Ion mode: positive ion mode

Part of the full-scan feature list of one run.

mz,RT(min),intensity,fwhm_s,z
141.005,0.41,5.1e0,4,-
101.967,0.41,4.1e0,6,-
117.938,0.42,1.6e1,11,-
186.959,0.43,1.5e1,7,-
149.954,0.43,9.1e0,6,-
111.032,0.44,7.1e0,3,-
163.943,0.44,5.1e0,7,-
135.946,0.46,9.6e0,7,-
163.943,0.46,5.1e0,7,-
118.948,0.48,8.1e0,5,-
128.955,0.50,1.9e1,3,-
151.952,0.50,4.1e0,7,-
143.962,0.51,2.0e1,4,-
139.968,0.51,1.5e1,4,-
107.951,0.53,6.1e0,3,-
155.007,0.54,2.3e1,5,-
153.958,0.54,5.1e0,5,-
114.968,0.55,5.1e0,4,-
117.942,0.56,1.7e1,7,-
303.889,0.57,4.5e0,6,-
131.930,0.57,4.1e0,4,-
111.028,0.58,7.1e0,6,-
107.072,0.58,5.1e0,4,-
130.971,0.60,2.5e1,19,-
128.956,0.60,2.0e1,8,-
142.969,0.60,1.4e1,7,-
158.002,0.61,4.1e0,4,-
117.937,0.63,1.3e1,8,-
155.004,0.65,2.0e1,4,-
146.168,0.66,3.4e1,4,-
143.962,0.66,2.3e1,5,-
145.936,0.66,1.2e1,3,-
157.034,0.69,1.6e1,4,-
828.803,0.69,1.1e1,3,-
123.047,0.70,3.6e1,4,-
411.928,0.70,3.4e1,3,-
189.099,0.70,2.8e1,4,-
528.885,0.70,2.6e1,4,-
529.862,0.70,2.5e1,3,-
285.905,0.70,2.3e1,3,-
297.957,0.70,1.9e1,3,-
482.864,0.70,1.3e1,3,-
443.884,0.71,3.1e1,3,-
555.863,0.71,2.7e1,3,-
612.894,0.71,2.6e1,3,-
450.904,0.71,2.6e1,3,-
272.952,0.71,1.9e1,3,-
328.901,0.71,1.8e1,3,-
147.054,0.72,4.3e1,4,-
152.042,0.72,2.8e1,4,-
149.957,0.72,2.6e1,3,-
496.920,0.72,2.4e1,3,-
113.010,0.72,1.2e1,4,-
105.969,0.72,1.1e1,4,-
105.007,0.73,2.9e1,4,-
171.073,0.73,2.6e1,3,-
1107.518,0.77,4.3e1,3,-
1165.482,0.78,3.7e1,4,-
293.860,0.79,3.6e1,3,-
596.746,0.79,3.3e1,3,-
1209.442,0.79,3.2e1,2,-
963.547,0.79,3.1e1,3,-
965.555,0.80,3.6e1,4,-
332.805,0.83,3.3e1,2,-
109.031,0.85,1.1e1,3,-
149.068,0.85,4.2e1,4,-
118.088,0.86,2.8e1,4,-
127.040,0.87,3.2e1,3,-
249.040,0.88,3.8e1,4,-
203.058,0.89,4.1e1,5,-
281.053,0.90,9.1e0,4,-
264.028,0.92,4.0e1,6,-
161.093,0.92,3.9e1,4,-
115.039,0.94,2.8e1,4,-
104.074,0.94,1.2e1,2,-
112.055,0.95,4.3e1,3,-
491.194,0.95,1.9e1,4,-
143.038,0.95,1.6e1,6,-
901.216,0.95,1.2e1,2,-
264.032,0.96,3.5e1,5,-
133.063,0.96,3.3e1,4,-
577.115,0.96,3.2e1,3,-
152.061,0.96,2.9e1,3,-
360.146,0.96,2.6e1,2,-
134.048,0.96,2.7e1,3,-
776.121,0.97,3.1e1,3,-
777.135,0.97,2.2e1,5,-
265.022,0.99,2.9e1,6,-
499.121,0.99,2.5e1,4,-
533.077,0.99,1.5e1,5,-
324.025,0.99,1.5e1,4,-
102.058,0.99,1.2e1,6,-
210.941,1.01,2.0e1,5,-
349.073,1.01,1.1e1,3,-
174.894,1.02,1.7e1,5,-
139.038,1.07,1.0e1,5,-
247.044,1.07,4.1e1,3,-
264.023,1.07,2.0e1,4,-
230.992,1.07,1.9e1,5,-
141.959,1.08,2.0e1,5,-
